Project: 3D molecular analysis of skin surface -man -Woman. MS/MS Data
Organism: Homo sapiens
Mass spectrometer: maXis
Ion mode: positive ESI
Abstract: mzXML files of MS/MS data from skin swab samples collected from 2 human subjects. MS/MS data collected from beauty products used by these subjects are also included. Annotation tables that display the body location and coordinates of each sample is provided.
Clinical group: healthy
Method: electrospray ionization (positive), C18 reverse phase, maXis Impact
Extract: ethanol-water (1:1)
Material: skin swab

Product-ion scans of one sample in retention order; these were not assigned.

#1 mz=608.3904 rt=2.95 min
[591.3645,100] [608.3848,78] [177.1142,49] [592.3489,47] [150.0492,39] [183.7763,36] [223.0879,32] [529.7195,32] [430.1751,32] [469.1877,32]

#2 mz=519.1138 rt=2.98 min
[519.1118,100] [395.2178,37] [205.0990,35] [511.9132,33] [343.1015,31] [213.0898,27] [498.4638,27] [143.0822,26] [236.1366,26] [355.2871,26]

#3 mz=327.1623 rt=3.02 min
[295.1304,100] [325.2021,100] [137.0586,80] [163.0743,75] [285.2792,69] [309.1169,58] [291.1034,52] [147.0803,50] [98.9759,44] [128.0705,43]

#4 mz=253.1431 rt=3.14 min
[253.1430,100] [228.1353,21] [208.0879,21] [211.0097,21] [251.1263,21] [195.1007,21] [128.9751,20] [147.0344,20] [170.0597,20] [163.1122,19]

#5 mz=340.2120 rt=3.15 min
[177.1084,100] [265.1350,91] [305.1445,75] [302.1035,69] [321.1783,66] [243.1478,63] [321.1342,62] [153.0896,60] [322.2478,60] [155.1599,56]

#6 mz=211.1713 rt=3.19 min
[141.1322,100] [136.1205,89] [182.0913,77] [125.9823,74] [191.1434,74] [109.0997,73] [169.0526,68] [175.1474,66] [180.0535,66] [119.0858,65]

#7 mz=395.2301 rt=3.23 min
[395.2248,100] [384.7382,77] [210.1091,70] [230.1718,57] [295.6906,54] [232.1354,50] [377.2327,50] [393.2464,49] [155.0955,48] [276.1499,48]

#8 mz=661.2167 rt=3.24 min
[181.0485,100] [199.0566,46] [340.1331,46] [584.7103,44] [177.0593,42] [381.1116,42] [657.3767,40] [287.1572,39] [423.1256,39] [303.7280,38]

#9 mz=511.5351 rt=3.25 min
[267.1228,100] [511.5356,92] [267.1599,71] [127.0748,53] [445.2921,53] [188.8858,47] [414.1720,47] [374.2124,45] [380.1060,45] [424.4652,45]

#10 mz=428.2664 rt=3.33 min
[221.1390,100] [177.1093,84] [265.1619,68] [199.1212,51] [426.2540,50] [250.0981,40] [309.1802,35] [405.1339,34] [249.0763,32] [411.1967,32]

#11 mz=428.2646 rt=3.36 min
[426.2157,100] [393.2209,88] [177.1053,77] [426.2587,77] [375.1214,70] [289.0622,67] [196.1445,63] [384.2492,62] [411.1885,61] [229.2097,60]

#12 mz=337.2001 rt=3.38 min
[337.2008,100] [335.1125,26] [255.1172,21] [326.0922,20] [335.1365,20] [107.8829,19] [227.0064,19] [237.1435,19] [205.0789,18] [274.1328,18]

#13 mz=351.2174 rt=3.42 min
[351.2137,100] [349.1630,10] [349.2024,8] [349.1041,8] [236.9934,7] [167.0574,6] [293.1383,6] [273.0762,6] [107.0474,6] [145.1006,6]

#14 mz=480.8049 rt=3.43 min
[480.8007,100] [265.1649,55] [254.1382,49] [472.2939,45] [479.2611,42] [188.1015,34] [479.1713,30] [479.2854,30] [319.6808,28] [310.0831,27]

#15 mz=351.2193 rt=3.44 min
[349.1957,100] [349.1651,86] [235.0925,81] [96.0887,71] [322.8231,66] [326.0779,62] [181.0669,60] [331.1933,59] [293.0410,58] [324.0973,58]

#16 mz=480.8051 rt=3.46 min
[479.2548,100] [479.2448,95] [137.0578,72] [323.7430,62] [469.2003,56] [243.1508,55] [258.1266,50] [398.0948,50] [390.1226,47] [462.2389,47]

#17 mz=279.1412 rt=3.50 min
[211.0691,100] [177.0937,96] [221.1235,96] [245.2250,96] [103.0498,88] [239.1736,88] [151.0380,84] [237.0915,84] [209.0047,82] [153.0674,80]

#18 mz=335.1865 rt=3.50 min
[335.1836,100] [210.0763,20] [148.0811,20] [303.1940,20] [168.0750,19] [195.0840,19] [184.1379,18] [123.0865,18] [251.0714,17] [277.2057,16]

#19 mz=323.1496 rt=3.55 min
[321.1676,100] [323.1535,67] [148.0763,39] [321.2377,38] [268.0746,34] [111.0812,32] [125.0925,32] [317.6808,31] [117.0876,31] [216.1302,31]

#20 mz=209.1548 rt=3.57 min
[209.1552,100] [175.0630,33] [130.0486,31] [153.0945,30] [142.9893,29] [207.0987,28] [189.1292,27] [191.0883,27] [133.0959,26] [134.1034,26]

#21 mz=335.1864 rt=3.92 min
[333.2099,100] [219.1039,71] [293.1840,56] [237.1680,55] [137.0577,54] [273.1978,53] [317.1276,53] [274.1756,51] [274.8482,51] [221.0257,49]

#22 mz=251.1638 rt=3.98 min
[251.1613,100] [249.1459,17] [169.9998,12] [243.3089,12] [217.1434,12] [161.0750,11] [148.0664,11] [141.0894,10] [111.0182,10] [211.1533,10]

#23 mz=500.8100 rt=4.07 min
[146.0915,100] [133.0847,98] [243.1498,88] [221.1360,87] [236.1486,68] [137.0570,66] [323.8485,66] [484.7892,63] [168.1023,61] [330.1978,59]

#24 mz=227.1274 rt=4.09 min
[227.1247,100] [178.0640,17] [225.1540,16] [114.9674,15] [191.9114,15] [152.1207,14] [180.1734,13] [209.1482,12] [125.0903,12] [92.9007,11]

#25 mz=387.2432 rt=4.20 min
[371.2047,100] [387.2431,86] [237.1034,55] [275.2176,51] [369.2126,48] [373.2500,48] [371.6792,46] [310.1248,45] [385.2277,44] [109.0995,43]

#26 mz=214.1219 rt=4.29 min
[214.1184,100] [210.0934,19] [167.1319,16] [111.0392,15] [201.0914,15] [125.9867,13] [196.0913,13] [204.0484,11] [203.1199,10] [200.7811,2]

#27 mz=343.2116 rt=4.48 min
[225.0994,100] [293.2146,100] [297.1601,100] [327.2034,100] [240.2394,98] [298.1592,93] [309.1970,93] [307.1844,90] [311.2194,90] [249.9719,83]

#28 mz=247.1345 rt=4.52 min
[247.1334,100] [120.0300,41] [119.0184,39] [196.0663,30] [122.1036,30] [215.1131,29] [96.9744,27] [109.0996,27] [176.0886,27] [245.0846,26]

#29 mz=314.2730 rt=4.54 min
[278.2466,100] [221.0907,80] [244.1042,77] [172.1393,71] [294.1285,71] [125.0926,68] [263.1414,67] [305.1686,64] [279.2602,61] [175.9830,58]

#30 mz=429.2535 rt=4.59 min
[429.2489,100] [253.1409,53] [411.2351,49] [284.1401,44] [193.1459,42] [419.6816,39] [143.0512,36] [275.1321,36] [390.1580,36] [427.2720,36]

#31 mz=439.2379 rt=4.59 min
[291.1941,100] [238.2480,90] [436.2666,77] [167.0997,76] [328.6595,74] [142.1042,73] [91.8717,71] [379.1055,67] [265.0918,64] [344.9688,64]

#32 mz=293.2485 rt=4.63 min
[160.1291,100] [293.2446,99] [291.1195,55] [225.0827,45] [211.0783,42] [105.0665,40] [162.1428,40] [98.0967,39] [165.1263,38] [112.1113,35]

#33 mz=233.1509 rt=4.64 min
[233.1503,100] [154.0983,33] [125.0437,27] [180.1576,24] [199.1969,22] [142.1173,22] [188.0879,21] [191.9861,18] [100.9476,16] [193.9960,16]

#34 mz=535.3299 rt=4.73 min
[533.3099,100] [533.2748,51] [150.1125,39] [286.1934,34] [345.8788,34] [133.0845,34] [533.3901,34] [433.4873,33] [339.7918,31] [235.8093,30]

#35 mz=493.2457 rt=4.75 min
[491.3036,100] [491.2574,50] [351.1726,44] [233.7754,43] [377.7466,43] [211.1129,40] [490.3437,40] [117.0639,40] [158.1136,40] [424.9980,36]

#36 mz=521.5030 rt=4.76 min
[519.3329,100] [265.1468,42] [378.3270,41] [153.0944,37] [505.3581,37] [243.1468,34] [315.1388,34] [210.0387,32] [519.3868,32] [221.1471,30]

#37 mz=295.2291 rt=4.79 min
[160.1327,100] [293.2418,47] [239.2364,29] [261.2242,29] [159.1136,26] [230.1655,25] [137.9234,24] [161.1382,23] [222.9975,23] [177.1571,23]

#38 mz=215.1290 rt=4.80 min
[105.0531,100] [174.9839,100] [116.0540,98] [197.1517,98] [146.0658,96] [108.0710,83] [163.1172,81] [202.1172,79] [128.9796,74] [156.0659,68]

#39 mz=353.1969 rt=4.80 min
[351.2199,100] [192.0853,48] [161.1079,44] [167.0136,42] [111.0749,39] [315.1143,39] [293.2249,38] [243.2065,35] [317.2126,35] [351.1688,35]

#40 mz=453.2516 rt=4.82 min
[453.2474,100] [451.2671,22] [451.2212,21] [213.1098,19] [395.0234,17] [162.9876,17] [110.0328,15] [124.0863,15] [147.0970,15] [400.2296,15]

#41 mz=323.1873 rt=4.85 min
[323.1839,100] [261.9646,88] [188.1233,68] [289.1770,66] [321.2499,65] [103.0558,62] [181.1204,61] [121.0263,60] [279.1505,60] [133.0910,58]

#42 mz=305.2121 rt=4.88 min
[305.2082,100] [209.1254,14] [123.0952,13] [191.1157,13] [205.0845,12] [256.0111,12] [303.1245,12] [262.2126,11] [289.1669,11] [274.1657,11]

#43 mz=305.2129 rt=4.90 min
[268.1103,100] [289.1770,100] [115.0764,89] [188.8172,81] [152.0644,80] [231.2113,78] [105.0676,77] [114.1050,70] [129.0926,70] [244.9943,70]

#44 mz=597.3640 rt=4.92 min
[595.3462,100] [391.2357,84] [510.4897,80] [166.0814,78] [237.1190,78] [211.1361,72] [405.2537,71] [193.1653,67] [327.1747,67] [504.1217,67]

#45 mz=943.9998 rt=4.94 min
[943.9963,100] [803.9612,42] [560.2518,40] [942.3740,40] [940.5926,38] [929.4873,37] [457.2167,36] [941.2983,36] [568.2642,35] [183.0834,34]

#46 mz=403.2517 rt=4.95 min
[365.1822,100] [346.2451,93] [173.0806,91] [184.9785,88] [188.9868,81] [372.1823,81] [382.2076,81] [262.1514,79] [400.3491,78] [266.9450,76]

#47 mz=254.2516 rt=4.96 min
[97.0626,100] [227.1323,80] [181.1552,78] [238.1865,76] [219.1422,71] [209.1282,68] [252.1539,61] [123.1129,49]

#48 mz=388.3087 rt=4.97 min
[356.2062,100] [147.0777,96] [354.2708,93] [189.1592,91] [119.1204,89] [229.0799,89] [345.2349,87] [171.1044,82] [238.8165,82] [107.0844,78]

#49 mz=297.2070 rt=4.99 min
[257.2513,100] [297.2048,59] [279.2370,44] [179.0693,38] [222.0743,37] [235.1404,37] [198.0889,35] [295.1739,32] [145.9624,31] [175.9883,29]

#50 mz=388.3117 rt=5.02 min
[388.3092,100] [295.9915,38] [253.2168,35] [219.1039,33] [375.1789,31] [135.1216,30] [368.2498,30] [329.1718,30] [347.1677,29] [342.6514,29]

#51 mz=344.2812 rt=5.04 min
[344.2795,100] [120.9893,52] [326.1783,51] [250.0914,50] [202.1511,47] [128.0276,45] [135.0799,42] [327.1992,42] [192.0687,41] [296.2929,41]

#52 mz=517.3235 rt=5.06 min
[515.3685,100] [515.3011,88] [474.7165,81] [510.0052,77] [162.0641,75] [458.2470,74] [456.1535,72] [267.2376,70] [95.0518,68] [365.1897,68]

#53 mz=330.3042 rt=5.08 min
[294.2823,100] [105.0656,75] [319.2184,72] [257.1428,70] [310.1777,70] [114.0603,69] [228.2254,68] [264.2629,68] [291.0209,68] [151.0697,66]

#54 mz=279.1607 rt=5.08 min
[87.8928,100] [223.0927,76] [261.1889,72] [164.1380,66] [201.0125,66] [153.1264,63] [192.0412,60] [161.0878,59] [173.0937,59] [221.9023,59]

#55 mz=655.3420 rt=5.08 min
[653.3835,100] [593.3405,65] [653.2786,65] [437.2010,61] [144.0788,60] [218.1388,60] [296.1697,57] [155.1028,55] [159.0835,54] [221.1352,54]

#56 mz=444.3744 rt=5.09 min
[444.3697,100] [442.3446,72] [428.2411,54] [425.2216,49] [405.2417,45] [417.2553,45] [109.1017,44] [425.0596,44] [204.2020,40] [300.2557,40]

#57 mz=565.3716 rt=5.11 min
[563.3520,100] [565.3645,73] [551.3243,32] [511.3321,29] [316.1751,28] [473.2826,28] [348.1845,27] [462.3373,27] [521.9161,27] [547.5587,26]

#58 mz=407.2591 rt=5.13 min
[405.2241,100] [176.1046,89] [349.1246,86] [390.2591,81] [313.9568,77] [389.2466,73] [137.0974,70] [237.0754,66] [113.0256,64] [275.2180,64]

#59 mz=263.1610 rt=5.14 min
[261.1303,100] [221.0376,73] [197.0904,58] [203.9690,56] [121.0964,53] [173.8696,52] [222.9590,51] [233.0214,48] [125.0949,47] [223.0864,46]

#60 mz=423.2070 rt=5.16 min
[421.2496,100] [371.1772,79] [322.8589,78] [313.2133,68] [199.0874,66] [227.1325,63] [388.2461,61] [302.9653,59] [421.3048,59] [151.1040,55]
